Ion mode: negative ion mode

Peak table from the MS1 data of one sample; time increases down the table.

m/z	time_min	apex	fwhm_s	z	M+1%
357.086	2.70	1.1e1	4	-	-
535.078	2.70	8.3e0	4	-	-
612.154	2.70	8.1e0	4	-	-
160.893	2.71	4.1e0	10	-	-
728.181	2.72	3.5e1	5	-	-
206.973	2.72	7.1e0	7	-	-
768.169	2.74	4.1e1	3	-	-
565.046	2.75	8.8e0	3	-	-
114.052	2.75	3.0e0	4	-	-
1049.267	2.76	2.2e1	5	-	-
100.934	2.76	5.6e0	4	-	-
139.062	2.77	1.0e1	4	-	-
281.957	2.77	9.1e0	4	-	-
117.929	2.77	8.6e0	14	-	-
115.924	2.77	8.3e0	4	-	-
280.960	2.77	2.1e1	3	-	-
159.891	2.77	4.3e0	7	-	-
611.158	2.79	1.6e1	3	-	-
146.937	2.79	1.4e1	4	-	-
306.082	2.79	1.2e1	4	-	-
206.972	2.79	9.0e0	5	-	-
102.951	2.80	2.2e1	6	-	-
183.010	2.82	1.3e1	4	-	-
103.916	2.82	5.6e0	3	-	-
162.984	2.82	9.1e0	5	-	-
118.997	2.82	4.1e0	6	-	-
573.086	2.83	3.6e1	2	-	-
611.141	2.83	1.9e1	10	-	-
555.163	2.83	1.9e1	3	-	-
360.018	2.84	2.3e1	4	-	-
648.910	2.84	6.1e0	5	-	-
436.037	2.85	3.6e1	7	-	-
693.947	2.87	1.2e1	3	-	-
137.009	2.89	4.4e1	40	-	-
102.948	2.89	1.9e1	5	-	-
152.902	2.91	7.1e0	3	-	-
145.932	2.92	6.1e0	6	-	-
161.892	2.92	3.0e0	4	-	-
146.938	2.93	1.4e1	6	-	-
412.044	2.93	1.4e1	3	-	-
